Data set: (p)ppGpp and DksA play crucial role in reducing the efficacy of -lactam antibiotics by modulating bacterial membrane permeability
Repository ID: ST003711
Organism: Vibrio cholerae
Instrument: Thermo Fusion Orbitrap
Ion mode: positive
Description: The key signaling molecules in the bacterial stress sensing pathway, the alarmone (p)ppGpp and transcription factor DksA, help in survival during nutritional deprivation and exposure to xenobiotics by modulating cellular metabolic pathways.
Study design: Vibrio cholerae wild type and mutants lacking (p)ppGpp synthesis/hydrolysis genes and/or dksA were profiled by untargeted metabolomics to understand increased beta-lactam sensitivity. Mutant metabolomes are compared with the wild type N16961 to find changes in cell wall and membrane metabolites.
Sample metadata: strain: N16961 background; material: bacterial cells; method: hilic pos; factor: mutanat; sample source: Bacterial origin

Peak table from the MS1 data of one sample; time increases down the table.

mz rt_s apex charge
310.8473 6 6.0e3 -
839.6044 13 6.0e3 -
118.1227 22 6.0e3 -
388.7314 27 5.6e3 -
823.7054 29 5.8e3 -
491.2683 29 5.5e3 -
473.2648 31 1.0e5 1
432.2382 31 9.1e4 1
376.2595 31 2.5e4 1
719.3961 31 5.8e3 -
860.5336 31 5.4e3 -
453.1675 33 8.6e4 1
415.2117 33 5.1e4 1
414.2153 33 2.7e4 1
434.3127 33 2.7e4 1
460.2695 33 1.2e4 -
421.3173 33 9.1e3 -
909.3453 33 5.4e3 -
663.4349 35 6.0e3 -
101.0962 35 5.6e3 -
273.1100 38 6.3e3 -
215.2231 40 7.3e3 -
124.0870 42 8.4e3 -
848.5540 42 7.1e3 -
131.0816 42 5.4e3 -
293.1748 43 6.7e3 -
273.1672 43 6.2e3 -
133.0860 49 5.6e3 -
388.3425 49 5.4e3 -
663.4536 52 1.0e5 1
403.1107 52 9.3e4 -
701.4096 52 2.0e4 -
440.2677 54 7.4e4 -
777.5387 54 6.7e4 -
357.2402 54 6.2e4 -
780.5386 54 4.3e4 -
389.0947 54 4.2e4 -
708.5163 54 3.7e4 -
347.3156 54 2.6e4 -
399.2409 54 8.8e3 -
548.3468 56 7.2e4 -
603.5349 56 6.6e4 -
752.5445 56 5.8e4 -
732.5180 56 3.9e4 -
693.4699 58 9.9e4 -
724.5125 58 7.8e4 -
695.4864 58 7.6e4 -
706.5022 58 6.0e4 -
750.5273 58 5.6e4 -
762.5280 58 5.0e4 -
743.4837 58 4.4e4 -
704.4849 58 1.8e4 -
495.4405 59 8.7e4 -
771.4805 59 5.0e4 -
519.4411 59 4.8e4 -
731.4263 59 4.8e4 -
647.4588 61 9.9e4 1
760.5836 61 5.2e4 -
536.1656 61 4.9e4 -
664.4576 61 4.3e4 -
510.4151 65 1.0e5 -
569.5697 65 1.0e5 -
376.3427 65 1.0e5 -
636.4598 65 9.9e4 -
353.1962 65 9.4e4 -
350.3261 65 5.0e4 -
499.2686 66 1.1e5 -
291.1938 66 1.0e5 -
325.2375 66 1.0e5 -
380.3368 66 7.4e4 -
279.1228 66 7.3e4 -
517.3504 66 5.6e4 -
307.2268 66 4.5e4 -
430.2466 66 3.5e4 -
341.3049 66 2.8e4 -
746.5624 68 1.0e5 -
702.5359 68 9.8e4 -
732.5471 68 9.7e4 -
133.0648 68 9.7e4 -
494.2535 68 9.6e4 -
873.4896 68 8.0e4 1
127.0390 68 7.4e4 -
526.4101 68 6.5e4 -
534.3064 68 5.7e4 -
528.2960 68 5.6e4 -
118.0652 68 5.6e4 -
471.3070 68 3.7e4 -
645.4657 70 9.7e4 -
443.2773 70 7.4e4 -
431.2077 70 7.4e4 -
279.0934 70 7.0e4 -
682.4974 70 6.5e4 -
256.2636 70 5.6e4 -
535.4002 70 5.3e4 -
533.2749 70 3.8e4 -
288.1806 70 2.3e4 -
429.1909 72 6.1e4 -
297.1333 72 4.9e4 -
563.0689 72 3.7e4 3
332.2070 72 3.6e4 -
